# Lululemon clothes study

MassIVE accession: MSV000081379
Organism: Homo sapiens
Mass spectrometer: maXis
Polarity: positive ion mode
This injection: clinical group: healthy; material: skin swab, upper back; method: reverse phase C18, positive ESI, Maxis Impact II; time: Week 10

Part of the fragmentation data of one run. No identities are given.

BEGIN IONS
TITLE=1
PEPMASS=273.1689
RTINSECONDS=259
113.0933 13
121.0891 14
139.1166 11
145.1080 17
150.0967 15
153.0856 12
191.0989 11
193.1664 15
203.1114 12
203.1739 13
211.1360 13
214.1038 12
217.1421 13
237.1506 13
245.1391 100
245.1984 12
256.1376 12
266.1392 14
END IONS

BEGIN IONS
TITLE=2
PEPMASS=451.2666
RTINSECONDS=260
125.0945 12
143.1094 8
171.1015 9
181.0846 8
183.0990 10
189.1128 24
227.1278 100
228.1275 12
245.1382 59
246.1428 10
301.0934 10
397.2232 15
398.2215 8
415.2307 77
416.2348 28
433.2528 8
449.2528 22
451.2643 16
END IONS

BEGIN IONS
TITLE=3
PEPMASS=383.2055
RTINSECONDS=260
112.0874 46
115.0800 49
139.0763 48
151.1110 74
153.0881 48
161.0972 49
167.1035 52
182.0940 46
191.1402 57
192.1106 74
193.1221 45
236.0984 51
263.2039 46
271.1626 45
307.1555 51
367.2046 100
381.2157 94
383.2054 52
END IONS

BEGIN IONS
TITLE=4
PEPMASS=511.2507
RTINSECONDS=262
156.0742 12
161.0999 17
223.1522 11
225.0991 11
229.1409 14
243.1098 11
249.0979 12
267.1188 34
267.1638 13
323.1412 22
324.1555 13
453.2660 16
491.3076 11
495.2603 14
509.2209 17
509.2491 13
509.2959 19
511.2495 100
END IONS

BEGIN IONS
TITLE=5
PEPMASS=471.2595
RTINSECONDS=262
99.0456 56
125.0959 44
133.0603 35
154.0977 32
179.1380 32
189.1139 38
209.1127 49
215.1455 33
227.1265 50
283.1004 32
283.1562 52
311.1273 32
323.1851 38
396.1885 30
435.2390 59
454.2560 37
469.3113 38
471.2639 100
END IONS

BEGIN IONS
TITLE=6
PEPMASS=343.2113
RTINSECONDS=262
97.0618 30
101.0635 32
105.0378 31
109.1012 27
171.1051 31
193.1216 29
195.1006 31
211.1421 31
213.1260 30
217.1188 30
248.0939 27
256.0327 35
281.0768 27
289.1780 27
297.1562 29
297.2076 27
325.1946 36
343.2086 100
END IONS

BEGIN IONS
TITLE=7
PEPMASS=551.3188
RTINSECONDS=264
157.0413 20
167.0986 20
209.1159 22
227.0727 21
232.1149 23
242.2105 22
265.1518 21
267.1382 20
275.1822 20
290.2129 44
308.2244 34
325.1612 20
335.1897 21
400.2426 20
489.2946 21
533.3037 23
549.3074 58
551.3231 100
END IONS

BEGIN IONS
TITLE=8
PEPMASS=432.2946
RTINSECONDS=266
83.0845 24
108.0868 27
118.0457 43
125.0663 24
147.0777 24
197.1149 23
211.0705 24
227.1752 24
231.1257 24
239.1647 35
259.0538 25
315.6586 32
342.0710 23
369.2383 24
386.2913 24
399.2415 61
415.2545 25
432.2959 100
END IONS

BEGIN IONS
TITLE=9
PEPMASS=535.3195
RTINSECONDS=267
123.0673 20
153.1277 19
159.1117 20
184.0760 20
199.1436 19
219.1188 19
234.1854 23
291.1528 20
295.1513 19
307.1811 20
335.1804 19
372.6814 23
375.2578 19
417.2253 24
489.2542 26
533.2685 30
533.3099 57
535.3227 100
END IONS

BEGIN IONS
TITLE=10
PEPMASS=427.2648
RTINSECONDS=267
113.0616 68
125.0993 87
141.0941 79
171.1033 70
181.1205 100
187.1298 81
191.1046 60
203.1457 66
208.1261 66
217.1570 62
265.1722 60
299.1334 60
338.0852 74
400.2102 68
408.2661 60
411.2267 77
425.1891 66
425.2431 77
END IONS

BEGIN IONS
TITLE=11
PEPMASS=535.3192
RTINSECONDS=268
83.0823 26
95.0494 31
193.0834 25
201.0618 23
219.1009 29
239.1112 23
245.1496 29
261.1072 30
265.1375 23
325.1568 23
328.1514 24
337.1627 25
369.1715 24
473.2874 24
491.2793 26
533.2315 36
533.3042 78
535.3254 100
END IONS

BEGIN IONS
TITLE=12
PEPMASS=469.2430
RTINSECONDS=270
123.0323 9
165.0881 10
171.1013 9
173.0999 10
183.0890 12
187.0988 9
211.0949 12
227.1253 9
228.1306 12
265.1504 10
311.1458 9
371.1770 10
385.2545 9
453.2335 11
453.3288 10
467.2278 21
467.2627 20
469.2440 100
END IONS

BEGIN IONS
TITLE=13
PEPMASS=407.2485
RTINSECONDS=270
93.0702 34
179.0959 32
183.1058 37
189.1090 28
195.1430 40
227.0581 30
229.1545 28
234.1526 37
242.1644 38
263.1824 29
273.2271 30
280.1403 28
332.1621 28
333.1970 28
365.2158 28
387.2898 36
405.2346 28
407.2473 100
END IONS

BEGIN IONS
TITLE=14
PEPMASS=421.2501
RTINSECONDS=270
95.0929 27
109.0682 28
117.0694 29
137.0645 24
139.0347 37
179.1119 25
191.0804 25
233.1298 27
240.1974 25
249.1026 28
325.1187 33
330.1110 28
341.2684 27
383.1350 28
386.2402 28
401.2174 30
401.2519 28
419.2407 100
END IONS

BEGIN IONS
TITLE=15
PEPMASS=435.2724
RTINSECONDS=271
97.0326 7
137.0993 8
141.0944 7
149.0986 12
165.0803 9
190.1647 7
206.1003 7
229.1241 7
245.1379 13
271.1556 7
283.1479 9
315.1170 8
315.1665 8
318.1007 7
413.7578 7
433.2185 15
433.2507 11
435.2708 100
END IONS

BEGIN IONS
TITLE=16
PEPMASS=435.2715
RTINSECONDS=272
121.1023 11
127.0783 10
162.1023 12
179.1007 11
185.1149 11
189.1290 11
207.1092 10
217.1423 12
249.1185 10
268.0825 11
329.1770 11
366.1552 12
386.0746 12
417.2112 24
433.0064 13
433.2187 12
433.2571 19
435.2701 100
END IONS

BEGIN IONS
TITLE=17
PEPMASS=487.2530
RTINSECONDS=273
107.0830 20
143.1072 38
161.1049 19
189.1126 31
203.1428 22
221.1190 33
227.1284 52
245.1354 47
291.1279 31
291.1970 24
299.1440 30
404.2961 19
449.2543 19
451.2620 25
468.2599 35
469.2462 100
471.3077 21
485.2611 23
END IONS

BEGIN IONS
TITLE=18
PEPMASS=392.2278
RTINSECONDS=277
111.0780 6
113.0614 100
114.0632 12
117.0865 6
149.0256 7
171.0620 7
201.0003 6
203.0695 7
205.1579 6
273.1379 6
275.1514 7
279.2274 6
295.2285 7
327.2187 7
373.2372 11
374.2295 6
375.1792 7
392.2250 31
END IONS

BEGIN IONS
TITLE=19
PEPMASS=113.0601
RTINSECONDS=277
113.0619 100
END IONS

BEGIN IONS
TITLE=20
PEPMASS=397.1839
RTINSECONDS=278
107.0806 12
125.0972 13
157.1062 13
169.0855 13
203.1120 14
207.1364 13
209.1187 18
210.1655 14
212.1404 12
217.1133 17
227.1237 12
264.1974 13
273.1510 14
280.1863 13
359.1098 13
378.2309 18
387.3324 14
397.1823 100
END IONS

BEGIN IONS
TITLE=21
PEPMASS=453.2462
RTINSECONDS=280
95.0417 11
113.0594 11
133.0693 11
155.0792 12
163.1165 14
179.1485 11
194.0282 14
227.1232 15
227.1892 12
237.1506 11
265.1396 18
267.1180 18
337.1700 14
356.1563 12
393.2863 12
451.2219 11
451.2722 23
453.2442 100
END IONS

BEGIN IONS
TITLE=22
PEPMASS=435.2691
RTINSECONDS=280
93.0679 9
178.0945 11
191.1925 9
231.1192 15
238.1514 10
245.1412 9
302.1129 9
311.1165 11
353.2196 13
361.2216 9
378.1447 9
388.2098 9
399.2384 23
401.2184 11
419.7653 9
433.2530 22
433.2968 11
435.2705 100
END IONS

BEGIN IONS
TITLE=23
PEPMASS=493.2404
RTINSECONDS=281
129.0544 14
135.0359 12
139.0480 19
151.0789 12
173.1195 13
184.0755 13
187.1222 14
193.0997 12
249.1120 29
283.1638 13
304.1998 15
306.1376 12
449.2714 14
473.2783 17
474.2651 14
475.3065 16
491.2875 21
493.2407 100
END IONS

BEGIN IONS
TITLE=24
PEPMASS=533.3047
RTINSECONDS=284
127.0760 43
139.1140 44
153.0537 66
155.1079 40
199.0958 39
250.1022 43
302.2066 42
327.1855 51
341.1716 41
371.2870 40
412.0652 41
419.2337 47
466.7585 67
515.2924 42
530.3237 64
531.2740 59
531.2809 100
531.3716 52
END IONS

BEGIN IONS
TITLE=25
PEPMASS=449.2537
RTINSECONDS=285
111.0423 43
121.0414 40
133.0633 57
139.1259 46
165.0750 40
189.0894 45
190.1040 46
249.1429 43
268.1643 42
272.1107 53
283.1342 41
309.1776 45
311.1873 48
403.2521 42
425.2329 41
431.2511 47
432.2580 100
447.2406 57
END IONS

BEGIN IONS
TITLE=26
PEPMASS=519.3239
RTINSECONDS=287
99.0456 27
125.0637 18
145.0842 18
171.1165 19
179.0715 17
189.1126 23
207.1907 17
211.0988 17
222.1510 17
227.1265 23
289.1674 19
335.1712 17
345.2116 18
501.3210 20
517.2666 34
517.2827 22
517.3006 26
519.3307 100
END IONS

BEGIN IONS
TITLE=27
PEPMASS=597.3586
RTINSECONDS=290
139.0768 17
143.1068 17
155.1107 19
199.1468 28
234.1066 17
283.1948 17
295.2477 17
299.1546 25
315.6687 18
349.2011 23
409.2520 23
502.3762 19
551.2814 23
565.3907 18
579.3460 22
594.3220 24
595.3430 58
597.3593 100
END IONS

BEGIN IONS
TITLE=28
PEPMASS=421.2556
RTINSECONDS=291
121.0632 27
123.0433 21
155.0835 26
159.0845 22
203.1491 21
261.0221 21
261.1379 19
263.1273 27
313.1617 21
315.2727 20
319.1850 27
355.2373 23
398.7384 21
402.7570 20
404.2009 39
405.2026 54
419.2380 30
421.2582 100
END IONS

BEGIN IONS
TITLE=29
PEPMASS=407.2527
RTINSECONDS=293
79.0574 10
101.0574 12
111.0466 9
113.0831 10
147.1185 15
169.1012 10
179.1144 11
187.1122 10
224.1087 10
224.1743 13
301.2457 10
306.2018 12
366.1561 12
389.2462 32
390.2526 22
405.2311 13
405.2634 10
407.2535 100
END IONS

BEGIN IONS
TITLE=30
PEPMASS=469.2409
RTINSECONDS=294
125.1024 11
138.0663 10
169.0829 9
173.0708 12
193.1642 9
210.0875 10
217.1192 10
219.0260 11
225.1114 11
277.1812 11
295.2319 14
306.1492 9
309.1707 15
370.6739 10
413.2391 14
466.3221 11
467.2636 20
469.2408 100
END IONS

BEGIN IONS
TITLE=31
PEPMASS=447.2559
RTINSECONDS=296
97.1000 22
109.1014 19
133.0666 100
133.1019 26
157.0963 20
167.0538 20
175.0977 21
207.1452 22
217.1428 26
227.1224 30
255.2119 22
266.1499 22
273.1637 32
293.1778 22
297.1321 80
298.1406 24
409.1729 22
429.2513 37
END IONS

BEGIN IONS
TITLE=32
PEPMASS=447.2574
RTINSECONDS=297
133.0646 43
171.1019 23
175.0938 33
187.1364 21
201.1424 43
213.1116 34
217.1395 21
227.1242 100
233.1231 23
261.1424 46
297.1296 23
299.0681 23
309.1740 21
317.1525 23
332.1830 23
429.2519 21
431.2639 26
445.2694 31
END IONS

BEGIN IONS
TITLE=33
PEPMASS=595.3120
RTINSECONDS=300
93.0701 24
99.0597 25
165.0569 24
165.1367 24
167.1096 24
171.1143 27
181.0655 26
207.1051 29
223.1261 24
227.1270 35
249.1214 24
277.2147 27
278.1406 24
371.1155 24
393.2184 30
469.7636 27
593.3339 59
595.3176 100
END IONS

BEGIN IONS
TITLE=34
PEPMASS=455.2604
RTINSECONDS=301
125.0974 22
128.0639 26
143.0814 22
181.0868 23
217.1459 42
220.1791 24
233.1541 21
237.1270 26
247.1295 21
249.0397 26
253.1527 25
277.2083 23
291.1390 26
331.6795 21
337.6653 21
405.7082 26
453.2991 32
455.2649 100
END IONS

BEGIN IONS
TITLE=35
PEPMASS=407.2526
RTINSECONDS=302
97.0972 7
121.0499 7
122.0380 8
153.0917 8
173.0812 7
188.0839 6
223.1674 6
223.2001 7
227.0786 8
251.2093 6
261.1826 8
295.1927 10
360.2503 7
363.2236 7
389.2423 15
390.2442 10
405.2177 7
407.2525 100
END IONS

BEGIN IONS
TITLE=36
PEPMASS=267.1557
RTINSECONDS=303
95.0846 16
99.0814 37
131.0694 34
153.0983 29
173.0157 25
192.1082 14
195.9948 21
207.1363 18
209.1129 20
219.2105 23
228.1031 27
231.1117 15
249.1461 20
258.0573 20
263.0624 20
265.1790 18
267.1544 100
END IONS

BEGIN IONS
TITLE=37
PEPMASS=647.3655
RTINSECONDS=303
121.0652 58
173.1126 44
193.1198 46
233.0168 45
245.1158 56
277.1434 44
287.1967 45
315.1273 46
335.1953 74
349.1972 44
409.2610 49
459.2559 62
460.2628 59
541.3016 46
609.3412 55
629.3514 49
645.3790 47
647.3671 100
END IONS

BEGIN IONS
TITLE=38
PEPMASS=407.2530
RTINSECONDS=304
101.0632 5
111.0843 6
121.0396 10
189.1252 5
210.0760 6
217.0694 6
217.1427 5
231.1163 5
247.1730 5
251.2157 6
275.1393 5
301.2179 6
318.2569 5
387.2737 5
389.2436 10
390.2461 6
405.2270 8
407.2542 100
END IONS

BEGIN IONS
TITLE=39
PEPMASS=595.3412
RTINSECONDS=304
167.1041 20
169.0856 17
193.0591 18
193.1242 22
237.1145 24
245.1491 18
291.1421 20
320.1640 19
351.2097 24
379.1455 19
391.7148 17
407.2042 20
409.2102 23
439.2206 19
577.3440 18
579.3790 23
593.3526 36
595.3469 100
END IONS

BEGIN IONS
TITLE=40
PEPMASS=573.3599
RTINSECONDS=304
211.1322 41
227.1354 49
228.1331 42
229.1401 76
245.1338 100
246.1471 43
293.2113 57
301.1730 41
361.1658 47
367.2455 36
383.2437 38
399.2297 37
400.2627 43
501.3188 38
520.3365 35
521.3210 40
537.3365 41
555.3446 40
END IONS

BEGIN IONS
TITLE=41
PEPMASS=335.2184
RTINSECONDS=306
161.0620 25
161.0949 31
177.1447 25
179.1062 22
190.1616 31
191.1047 29
201.0989 31
215.1866 25
218.1413 36
222.1539 22
309.1775 23
315.1165 23
316.2169 24
325.7142 26
333.1756 27
333.2050 39
333.2637 27
335.2163 100
END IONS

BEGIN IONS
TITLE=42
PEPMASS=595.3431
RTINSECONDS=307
107.0908 18
117.0928 15
204.1405 16
224.1382 18
239.1476 19
243.1596 25
245.1355 19
249.1459 37
283.1519 17
373.2025 17
389.4159 18
391.2100 19
407.2350 18
437.2210 19
592.3145 18
593.2779 19
593.3331 40
595.3437 100
END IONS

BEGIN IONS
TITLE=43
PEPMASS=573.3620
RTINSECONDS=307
125.0925 33
159.0867 30
227.1269 100
228.1302 51
229.1442 43
245.1387 70
285.1742 40
293.2106 44
399.2376 67
415.2314 41
455.2724 30
536.3113 31
539.3222 35
555.2802 33
557.3218 44
557.3608 43
571.2889 31
571.3190 36
END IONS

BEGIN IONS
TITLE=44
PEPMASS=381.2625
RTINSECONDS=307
121.1024 20
141.0871 22
161.0702 17
167.1024 16
170.1124 19
211.1509 16
221.1074 27
221.1577 21
225.1321 22
227.0695 16
227.1385 17
258.1275 22
266.1169 19
283.1642 25
339.1554 18
366.2279 22
379.2110 38
381.2618 100
END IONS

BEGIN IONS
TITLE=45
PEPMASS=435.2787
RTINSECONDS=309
121.0391 20
138.1039 13
145.1013 13
151.0748 14
193.0481 15
203.0668 14
227.1240 21
255.1706 13
263.1273 18
278.1405 14
279.2276 13
339.7174 24
344.0182 15
348.1713 13
417.2723 35
433.2615 27
433.2957 14
435.2832 100
END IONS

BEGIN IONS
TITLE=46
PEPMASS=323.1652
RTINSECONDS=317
91.0464 19
127.0760 15
163.0749 21
168.0717 14
175.0846 17
176.0828 24
178.0986 14
185.0965 23
196.1339 17
203.1106 16
204.1062 18
225.1558 17
230.1284 15
236.1214 18
270.1046 16
321.1745 14
321.2047 33
323.1626 100
END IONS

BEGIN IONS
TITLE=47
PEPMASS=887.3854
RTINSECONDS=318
155.0840 12
167.0716 15
175.0701 17
199.1016 14
212.1360 12
228.1361 13
252.1443 13
268.2661 13
275.1490 14
396.2603 13
556.3047 13
587.3561 14
603.3716 13
669.3766 14
884.4341 15
884.4766 17
885.4742 28
887.3898 100
END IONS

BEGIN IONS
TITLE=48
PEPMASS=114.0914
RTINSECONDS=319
114.0524 22
114.0922 100
END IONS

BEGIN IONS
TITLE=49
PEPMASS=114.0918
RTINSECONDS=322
114.0917 100
END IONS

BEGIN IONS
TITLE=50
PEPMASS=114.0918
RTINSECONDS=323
113.0511 20
114.0910 100
END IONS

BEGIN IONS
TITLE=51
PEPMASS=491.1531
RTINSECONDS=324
105.0346 39
127.0739 8
149.0611 13
160.9932 10
161.1354 11
161.9910 13
165.0903 8
213.1640 9
223.1852 10
227.1236 12
285.0713 8
334.0959 100
334.1424 10
335.0958 13
371.0781 9
475.1104 17
476.1152 20
489.2449 9
END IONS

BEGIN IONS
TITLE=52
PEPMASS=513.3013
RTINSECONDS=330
107.0825 32
151.1136 29
161.1302 21
170.0759 20
173.1098 21
185.1122 18
212.0748 17
249.1112 17
381.2377 17
411.2814 22
414.7782 18
446.2426 16
467.2649 79
468.2636 20
495.2011 19
511.2841 18
511.3335 32
513.3024 100
END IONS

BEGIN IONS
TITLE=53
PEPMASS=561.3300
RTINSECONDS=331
85.0655 27
93.0584 25
95.0302 24
99.0833 26
165.0877 29
227.1299 24
245.1417 27
265.1107 24
281.1371 26
307.1987 24
382.1951 24
449.1081 29
525.3156 36
544.3190 36
546.4006 25
559.2846 26
559.3295 27
561.3374 100
END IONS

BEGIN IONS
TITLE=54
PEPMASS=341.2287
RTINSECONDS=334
139.0367 14
151.1137 24
151.1505 16
156.1068 16
173.1362 15
174.1386 15
185.0474 17
187.0276 19
217.0822 17
223.2150 19
224.1353 20
238.2226 19
240.2277 16
252.2709 17
297.2320 21
313.1542 18
339.2493 37
341.2302 100
END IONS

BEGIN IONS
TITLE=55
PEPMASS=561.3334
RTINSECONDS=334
127.1166 28
171.1015 28
241.1485 27
245.1363 30
267.1772 28
277.1711 27
303.0835 26
317.1562 26
325.1288 49
363.2121 36
373.2184 26
415.2412 27
437.2609 27
503.3404 27
552.7455 29
559.3098 47
559.3519 27
561.3318 100
END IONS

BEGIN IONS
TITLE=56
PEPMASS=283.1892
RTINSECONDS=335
94.0813 71
95.0846 56
111.0821 56
151.1480 59
163.1183 54
163.1412 56
175.1438 51
177.1659 59
192.1496 59
193.1530 59
195.1364 100
227.0516 56
231.1666 61
237.1461 68
248.2133 54
249.1115 63
265.1798 76
266.2145 83
END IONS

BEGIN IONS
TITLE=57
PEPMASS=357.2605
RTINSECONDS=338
109.1011 10
151.0792 12
189.1110 13
190.0735 9
192.1161 10
217.0805 10
217.1509 10
245.0822 10
302.1579 11
303.2320 11
305.2815 9
313.1924 9
319.2247 12
338.6966 10
339.2576 11
339.2899 9
340.2267 10
357.2577 100
END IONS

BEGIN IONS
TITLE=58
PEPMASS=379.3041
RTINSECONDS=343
107.0826 58
123.1151 77
125.0971 58
165.0826 65
171.1425 56
177.1155 65
221.1429 84
223.1465 81
227.1356 58
239.1455 58
240.1522 98
341.1572 65
341.2492 72
351.1237 72
363.2614 65
377.1803 65
377.2294 98
379.3072 100
END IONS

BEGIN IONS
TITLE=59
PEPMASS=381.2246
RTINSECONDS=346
89.0509 27
109.0618 28
159.0817 20
176.7818 17
185.1883 21
201.1300 17
207.1048 18
250.1908 24
251.2029 21
271.1436 17
279.1573 21
301.1866 19
318.1465 20
335.2901 19
348.1448 19
379.2082 22
379.2503 22
381.2264 100
END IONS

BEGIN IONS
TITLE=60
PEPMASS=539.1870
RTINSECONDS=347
90.0571 8
101.0614 7
107.0453 7
125.0947 7
133.1062 7
139.1140 6
173.0992 6
205.1658 6
218.0999 7
269.2071 10
272.2230 13
284.1969 8
325.2072 7
376.8988 6
501.2997 6
505.3206 8
523.3535 6
539.1858 100
END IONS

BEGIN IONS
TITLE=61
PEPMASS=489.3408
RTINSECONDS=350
99.0814 24
151.0893 23
153.1648 22
159.1169 22
209.0870 23
217.0516 22
248.1694 24
267.1674 28
300.1989 22
301.2142 24
310.1413 24
311.1979 25
319.1917 25
334.1970 25
393.3229 39
409.3174 24
427.3277 28
489.3365 100
END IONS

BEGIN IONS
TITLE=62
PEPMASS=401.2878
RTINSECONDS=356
145.0485 12
161.0951 12
166.1335 14
179.1437 13
197.1369 19
199.1215 13
211.0701 13
250.1248 13
282.2137 14
296.2967 36
297.3001 17
298.3044 15
365.2857 13
366.2932 14
382.2463 16
387.1639 13
399.3575 30
401.2888 100
END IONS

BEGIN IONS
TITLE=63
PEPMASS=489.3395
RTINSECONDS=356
93.0734 22
95.0750 15
109.0993 15
113.0619 17
125.0973 15
141.0944 15
163.1490 17
177.1290 19
195.1372 15
211.1422 16
212.1391 15
229.1361 16
301.1799 16
312.1368 16
447.2452 15
461.2472 15
469.3187 16
489.3436 100
END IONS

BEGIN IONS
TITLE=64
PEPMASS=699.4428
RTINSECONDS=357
97.0668 8
157.0839 7
167.1081 6
217.1400 6
232.1881 7
259.1594 7
262.1173 7
265.1909 8
277.2114 6
321.1735 7
347.2208 7
509.2910 7
511.3373 11
514.3698 6
546.2715 6
553.3553 6
697.4172 18
699.4459 100
END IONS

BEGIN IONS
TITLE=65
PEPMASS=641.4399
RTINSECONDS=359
109.8996 27
137.1349 33
165.0842 26
240.1479 27
279.2076 36
335.2407 27
350.2218 36
436.3256 44
455.3515 37
547.3787 51
605.4235 33
623.4271 50
624.4318 39
625.4549 33
638.3839 30
639.3646 46
639.4028 38
641.4412 100
END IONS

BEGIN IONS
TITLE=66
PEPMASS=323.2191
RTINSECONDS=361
123.1183 16
151.0918 29
161.1381 20
167.0718 16
197.1201 23
214.8685 17
241.1579 36
259.9388 17
262.1525 25
264.0972 25
280.2199 18
287.2036 22
305.2128 20
305.2631 19
306.2783 20
321.1980 19
321.2270 20
323.2208 100
END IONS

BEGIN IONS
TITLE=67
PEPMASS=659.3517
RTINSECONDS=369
119.0836 26
137.1642 29
152.1164 23
269.1595 42
277.2369 29
312.2310 27
345.1667 36
351.2446 23
363.2570 29
365.1367 100
435.3227 49
451.3305 23
453.3348 34
612.3901 24
639.3922 24
656.4443 28
657.3636 32
657.4313 34
END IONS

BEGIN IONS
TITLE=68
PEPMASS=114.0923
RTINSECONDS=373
113.0722 6
114.0920 100
END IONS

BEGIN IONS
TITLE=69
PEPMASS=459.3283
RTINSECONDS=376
127.1482 11
153.0911 11
161.0952 11
189.0925 11
191.1849 11
260.1670 12
273.1084 14
287.2038 12
293.1664 12
293.2119 11
313.1512 12
323.2754 12
363.3140 13
384.3207 12
442.2939 11
457.2316 12
457.2936 19
459.3310 100
END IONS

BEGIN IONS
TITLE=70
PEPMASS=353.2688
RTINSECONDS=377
95.0887 18
109.1037 22
117.0574 85
125.0975 20
126.0974 18
137.0459 18
144.0336 21
150.1389 24
191.1769 28
217.2003 17
227.0853 18
231.1426 17
243.0890 19
255.2123 21
309.2800 26
326.2078 22
351.2255 17
353.2676 100
END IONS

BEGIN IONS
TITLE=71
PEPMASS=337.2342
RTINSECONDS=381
83.0861 13
99.0476 19
113.0935 22
149.1251 15
151.0990 13
189.1579 18
229.0816 21
269.1860 16
275.1985 14
291.1927 10
292.1961 22
295.2165 14
319.2699 19
321.2442 16
337.2349 100
END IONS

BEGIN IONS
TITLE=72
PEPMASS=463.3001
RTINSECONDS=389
89.0583 17
123.1203 25
171.1033 17
177.1011 19
187.1145 16
231.9386 17
245.1353 20
324.2635 14
325.2863 17
329.1842 20
349.2822 14
362.2141 23
427.3436 17
438.3019 19
455.1461 14
461.2520 14
461.2923 25
463.3003 100
END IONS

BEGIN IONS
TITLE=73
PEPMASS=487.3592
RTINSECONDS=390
89.0581 35
117.0842 21
140.1095 19
169.1942 27
203.1345 17
235.1434 20
283.1710 19
319.1310 19
322.2265 17
332.1866 17
333.1985 23
334.7359 21
360.7492 18
384.2263 19
439.3745 22
484.3451 19
485.3469 22
487.3604 100
END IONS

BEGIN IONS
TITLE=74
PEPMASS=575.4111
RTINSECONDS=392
155.1181 9
163.0778 14
181.1215 7
193.1919 7
217.1221 8
218.0916 6
233.0565 7
241.1517 7
249.1557 7
267.1480 7
267.2229 7
271.1641 14
295.1929 8
411.2862 7
572.4791 7
573.3464 12
573.3978 8
575.4127 100
END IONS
